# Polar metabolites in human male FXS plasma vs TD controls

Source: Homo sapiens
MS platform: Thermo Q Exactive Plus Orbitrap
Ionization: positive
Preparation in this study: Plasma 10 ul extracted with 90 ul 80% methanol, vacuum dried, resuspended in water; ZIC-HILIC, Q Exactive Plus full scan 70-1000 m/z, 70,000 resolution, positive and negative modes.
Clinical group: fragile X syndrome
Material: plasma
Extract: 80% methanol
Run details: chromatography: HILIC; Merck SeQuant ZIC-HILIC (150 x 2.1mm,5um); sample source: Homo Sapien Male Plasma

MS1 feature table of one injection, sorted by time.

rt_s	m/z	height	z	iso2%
469	184.097	1.5e5	-	-
469	962.829	1.2e5	-	-
469	234.054	1.1e5	-	-
469	948.380	1.0e5	-	-
469	236.139	1.0e5	-	-
469	185.128	9.8e4	-	-
471	231.134	5.3e5	-	-
471	198.087	2.9e5	-	-
471	201.123	2.6e5	-	-
471	194.033	2.2e5	-	-
471	267.154	2.1e5	-	-
471	192.113	1.9e5	-	-
471	166.134	1.9e5	-	-
471	139.050	1.8e5	-	-
471	200.040	1.7e5	-	-
471	232.040	1.5e5	-	-
471	121.076	1.5e5	-	-
471	835.966	1.5e5	-	-
471	256.129	1.4e5	-	-
471	98.060	1.3e5	-	-
471	339.373	1.1e5	-	-
471	172.097	1.0e5	-	-
471	170.096	8.3e4	-	-
472	238.118	5.0e5	-	-
472	212.103	3.6e5	-	-
472	154.097	3.4e5	-	-
472	82.053	3.4e5	-	-
472	190.097	3.4e5	-	-
472	134.071	3.1e5	-	-
472	294.202	2.9e5	-	-
472	182.092	2.9e5	-	-
472	206.024	2.8e5	-	-
472	148.087	2.8e5	-	-
472	161.093	2.3e5	-	-
472	168.113	1.6e5	-	-
472	367.164	1.5e5	-	-
472	150.102	1.5e5	-	-
472	127.106	1.1e5	-	-
472	119.085	1.0e5	-	-
472	228.134	9.5e4	-	-
472	116.072	8.5e4	-	-
473	81.045	4.0e5	-	-
473	184.079	3.2e5	-	-
473	132.149	2.3e5	-	-
473	156.139	1.5e5	-	-
473	218.128	1.2e5	-	-
473	158.030	1.1e5	-	-
473	103.123	1.1e5	-	-
473	194.092	1.0e5	-	-
473	184.144	9.9e4	-	-
475	139.086	2.9e5	-	-
475	178.097	2.3e5	-	-
475	239.160	1.8e5	-	-
475	185.092	1.6e5	-	-
475	125.038	1.3e5	-	-
475	184.063	1.2e5	-	-
475	192.076	1.1e5	-	-
475	204.113	1.1e5	-	-
476	189.113	2.2e5	-	-
476	156.113	2.1e5	-	-
476	183.079	2.1e5	-	-
476	149.128	1.8e5	-	-
476	118.134	1.7e5	-	-
476	141.066	1.7e5	-	-
476	119.118	1.6e5	-	-
476	249.155	1.5e5	-	-
476	134.117	1.0e5	-	-
476	248.233	9.5e4	-	-
478	115.050	1.9e5	-	-
478	965.153	1.4e5	-	-
478	213.072	1.3e5	-	-
478	204.056	1.2e5	-	-
479	263.146	3.7e5	-	-
479	257.061	2.2e5	-	-
479	231.098	2.1e5	-	-
479	385.003	1.6e5	-	-
479	87.056	1.5e5	-	-
479	164.092	1.4e5	-	-
479	184.045	1.4e5	-	-
479	209.149	1.4e5	-	-
479	124.024	1.3e5	-	-
479	274.139	1.2e5	-	-
479	87.079	1.1e5	-	-
480	140.002	3.1e5	-	-
480	129.060	2.1e5	-	-
480	250.176	2.0e5	-	-
480	198.123	1.5e5	-	-
480	194.077	1.2e5	-	-
480	124.041	1.0e5	-	-
482	165.051	4.1e5	-	-
482	89.108	2.7e5	-	-
482	180.087	2.2e5	-	-
482	88.095	1.7e5	-	-
482	160.181	1.1e5	-	-
483	116.107	4.7e5	-	-
483	130.063	4.4e5	-	-
483	296.065	3.8e5	-	-
483	152.022	3.7e5	-	-
483	391.101	3.5e5	-	-
483	229.129	3.3e5	-	-
483	200.044	3.2e5	-	-
483	146.165	3.0e5	-	-
483	151.039	2.0e5	-	-
483	302.134	2.0e5	-	-
483	220.557	1.9e5	-	-
483	178.134	1.8e5	-	-
483	197.128	1.7e5	-	-
483	155.118	1.5e5	-	-
483	216.066	1.5e5	-	-
483	281.190	1.0e5	-	-
485	106.106	4.9e5	-	-
485	972.159	3.8e5	-	-
485	264.191	3.5e5	-	-
485	107.061	3.4e5	-	-
485	358.217	3.0e5	-	-
485	181.028	2.5e5	-	-
485	184.108	1.9e5	-	-
485	264.118	1.8e5	-	-
485	186.106	1.7e5	-	-
485	218.092	1.5e5	-	-
485	348.070	1.3e5	-	-
486	965.490	5.0e5	-	-
486	129.071	3.5e5	-	-
486	255.154	3.1e5	-	-
486	225.144	2.2e5	-	-
486	223.165	1.9e5	-	-
486	365.086	1.8e5	-	-
486	198.097	1.8e5	-	-
486	193.154	1.6e5	-	-
486	349.108	1.3e5	-	-
486	161.128	1.2e5	-	-
486	148.004	1.1e5	-	-
486	144.138	1.0e5	-	-
488	340.153	3.8e5	-	-
488	979.497	3.6e5	3	-
488	971.935	2.7e5	-	-
488	144.065	2.6e5	-	-
488	191.186	2.6e5	-	-
488	146.980	1.6e5	-	-
488	247.106	1.6e5	-	-
488	248.233	1.4e5	-	-
488	445.164	1.2e5	-	-
488	105.045	1.2e5	-	-
489	965.266	3.7e5	-	-
489	980.273	3.3e5	-	-
489	191.040	3.1e5	-	-
489	331.092	2.9e5	-	-
489	965.935	2.9e5	-	-
489	260.124	2.6e5	-	-
489	130.043	2.5e5	-	-
489	294.060	2.2e5	-	-
489	179.063	1.4e5	-	-
489	124.076	1.3e5	-	-
489	122.071	1.1e5	-	-
489	189.159	1.1e5	-	-
489	335.094	1.1e5	-	-
490	965.824	4.3e5	-	-
490	315.114	3.6e5	-	-
490	881.846	3.0e5	-	-
490	440.205	2.7e5	-	-
490	986.386	1.9e5	-	-
490	84.047	1.8e5	-	-
490	291.118	1.6e5	-	-
490	337.096	1.6e5	-	-
490	130.097	1.5e5	-	-
490	222.181	1.4e5	-	-
490	252.191	1.3e5	-	-
490	147.095	1.2e5	-	-
490	212.118	1.1e5	-	-
492	193.097	3.4e5	-	-
492	169.986	3.2e5	-	-
492	986.165	2.9e5	-	-
492	85.029	2.7e5	-	-
492	268.186	2.4e5	-	-
492	112.039	2.2e5	-	-
492	181.097	2.0e5	-	-
492	456.106	1.7e5	-	-
492	881.948	1.7e5	-	-
492	358.163	1.7e5	-	-
492	315.127	1.6e5	-	-
492	91.055	1.3e5	-	-
493	255.097	5.0e5	-	-
493	110.060	3.5e5	-	-
493	80.050	3.3e5	-	-
493	218.128	3.3e5	-	-
493	180.113	3.1e5	-	-
493	142.134	2.5e5	-	-
493	236.139	2.5e5	-	-
493	111.044	1.7e5	-	-
493	146.129	1.4e5	-	-
493	316.054	1.4e5	-	-
493	85.042	1.4e5	-	-
493	152.070	1.3e5	-	-
493	128.018	1.2e5	-	-
493	125.107	1.2e5	-	-
493	156.065	1.0e5	-	-
493	252.134	8.5e4	-	-
493	170.096	7.6e4	-	-
495	128.118	4.8e5	-	-
495	170.129	3.6e5	-	-
495	146.092	3.1e5	-	-
495	980.163	3.0e5	-	-
495	179.154	2.8e5	-	-
495	79.042	2.3e5	-	-
495	96.045	2.1e5	-	-
495	169.097	1.9e5	-	-
495	249.107	1.9e5	-	-
495	273.107	1.7e5	-	-
495	239.102	1.7e5	-	-
495	140.070	1.7e5	-	-
495	210.123	1.7e5	-	-
495	182.129	1.7e5	-	-
495	83.050	1.3e5	-	-
495	98.060	1.3e5	-	-
495	120.081	1.2e5	-	-
495	210.072	1.1e5	-	-
495	168.113	1.1e5	-	-
495	199.108	1.0e5	-	-
495	204.179	1.0e5	-	-
495	112.076	1.0e5	-	-
495	82.066	1.0e5	-	-
495	156.149	9.9e4	-	-
496	225.053	3.8e5	-	-
496	130.058	2.5e5	-	-
496	147.087	2.4e5	-	-
496	142.097	2.2e5	-	-
496	882.347	1.9e5	-	-
496	576.192	1.9e5	-	-
496	188.139	1.1e5	-	-
496	200.184	8.8e4	-	-
497	330.060	5.1e5	-	-
497	173.092	4.7e5	-	-
497	147.071	4.5e5	-	-
497	196.144	1.3e5	-	-
497	119.118	1.0e5	-	-
499	87.056	3.9e5	-	-
499	316.190	2.0e5	-	-
499	131.081	1.7e5	-	-
499	456.059	1.7e5	-	-
499	116.034	1.5e5	-	-
499	255.037	9.5e4	-	-
500	179.118	1.5e5	-	-
500	985.940	1.2e5	-	-
500	161.092	1.2e5	-	-
500	703.574	9.0e4	-	-
500	195.076	8.7e4	-	-
502	477.113	4.2e5	-	-
502	239.106	2.2e5	-	-
502	199.071	1.9e5	-	-
502	277.061	1.6e5	-	-
502	167.081	1.5e5	-	-
502	416.373	1.2e5	-	-
502	197.092	1.2e5	-	-
502	284.197	1.1e5	-	-
502	124.041	9.7e4	-	-
502	138.055	9.5e4	-	-
502	212.111	9.0e4	-	-
503	547.119	4.3e5	1	-
503	159.076	2.0e5	-	-
503	428.275	1.2e5	-	-
505	463.098	2.9e5	-	-
505	317.084	2.8e5	-	-
507	277.198	1.9e5	-	-
507	77.801	1.8e5	-	-
509	451.044	4.4e5	-	-
509	310.070	4.2e5	-	-
509	845.073	3.6e5	-	-
509	488.074	3.4e5	-	-
509	331.000	2.5e5	-	-
509	464.081	2.5e5	-	-
510	134.045	5.3e5	-	-
510	235.031	3.6e5	-	-
510	88.039	3.1e5	-	-
510	837.087	3.1e5	-	-
510	219.097	2.9e5	-	-
510	186.539	2.8e5	-	-
510	398.509	2.7e5	-	-
510	305.064	2.5e5	-	-
510	284.092	2.4e5	-	-
510	88.038	2.1e5	-	-
510	449.002	1.9e5	-	-
512	226.026	5.3e5	-	-
512	82.760	5.3e5	-	-
512	73.565	5.0e5	-	-
512	991.617	4.9e5	-	-
512	214.518	3.9e5	-	-
512	680.054	3.7e5	-	-
512	534.009	2.7e5	-	-
512	125.985	2.7e5	-	-
512	77.801	2.2e5	-	-
512	669.070	2.0e5	-	-
512	212.089	1.6e5	-	-
513	205.512	4.4e5	-	-
513	266.081	3.2e5	-	-
513	130.933	2.2e5	-	-
513	71.678	1.7e5	-	-
513	274.517	1.5e5	-	-
514	331.012	4.6e5	-	-
514	293.055	4.4e5	-	-
514	88.040	4.1e5	-	-
514	331.101	3.9e5	-	-
514	507.047	3.0e5	-	-
514	653.091	2.8e5	-	-
514	265.513	2.3e5	-	-
514	983.129	2.3e5	-	-
514	146.044	1.9e5	-	-
514	73.525	1.1e5	-	-
516	818.110	4.8e5	2	-
516	699.028	4.0e5	-	-
516	292.937	3.5e5	-	-
516	683.060	2.6e5	-	-
516	212.985	2.5e5	-	-
516	132.068	1.8e5	-	-
517	226.527	1.2e5	-	-
519	293.065	4.9e5	-	-
519	76.040	3.6e5	-	-
519	293.134	2.8e5	-	-
519	435.066	2.8e5	-	-
519	288.059	2.6e5	-	-
519	478.098	2.1e5	-	-
520	293.255	2.3e5	-	-
522	102.055	4.3e5	-	-
522	153.077	2.8e5	-	-
522	125.090	1.3e5	-	-
522	249.108	1.1e5	-	-
524	915.628	3.2e5	-	-
524	915.891	2.8e5	-	-
524	164.092	1.9e5	-	-
526	966.440	4.6e5	-	-
526	966.383	3.9e5	-	-
526	908.887	3.8e5	-	-
526	506.140	2.5e5	-	-
526	959.549	2.4e5	-	-
526	190.107	1.4e5	-	-
527	966.718	3.2e5	-	-
527	915.524	2.7e5	-	-
527	141.066	1.5e5	-	-
527	334.082	1.5e5	-	-
527	133.097	1.5e5	-	-
527	292.114	1.2e5	-	-
529	959.211	5.0e5	-	-
529	909.097	4.1e5	-	-
529	966.607	3.5e5	-	-
529	144.065	2.8e5	-	-
529	863.691	1.9e5	-	-
529	685.047	1.7e5	-	-
530	115.087	4.8e5	-	-
530	863.643	3.0e5	-	-
530	162.076	2.9e5	-	-
530	902.252	2.8e5	-	-
530	952.265	1.9e5	-	-
530	158.081	1.5e5	-	-
531	959.325	4.9e5	-	-
531	286.103	3.8e5	-	-
531	206.025	1.6e5	-	-
531	966.888	1.6e5	-	-
531	167.154	1.1e5	-	-
533	959.659	3.7e5	-	-
533	952.321	3.0e5	-	-
533	909.150	2.6e5	-	-
533	915.681	2.5e5	-	-
533	297.108	1.6e5	-	-
534	915.733	3.4e5	-	-
534	915.839	3.3e5	-	-
534	966.328	2.8e5	3	-
534	959.770	1.4e5	-	-
534	185.092	8.5e4	-	-
534	676.048	8.1e4	-	-
536	909.045	4.1e5	-	-
536	952.152	2.2e5	-	-
536	344.014	8.0e4	-	-
537	908.836	3.7e5	-	-
537	959.380	3.6e5	-	-
537	959.604	2.6e5	-	-
537	959.715	2.5e5	-	-
539	347.017	4.5e5	-	-
539	351.011	3.1e5	-	-
539	317.084	2.8e5	-	-
539	966.828	2.1e5	-	-
539	869.997	1.1e5	-	-
539	302.019	1.1e5	-	-
539	153.066	8.5e4	-	-
539	167.081	8.4e4	-	-
539	79.042	8.1e4	-	-
540	915.575	2.2e5	-	-
540	355.074	1.7e5	-	-
540	952.433	1.4e5	-	-
540	870.146	1.4e5	-	-
540	334.160	1.4e5	-	-
540	393.056	8.8e4	-	-
541	959.158	2.4e5	-	-
541	187.108	9.3e4	-	-
541	279.093	8.3e4	-	-
541	435.066	7.0e4	-	-
543	239.106	1.9e5	-	-
543	967.663	1.4e5	-	-
543	315.099	1.1e5	-	-
543	262.038	8.5e4	-	-
543	134.081	7.0e4	-	-
544	205.082	3.5e5	-	-
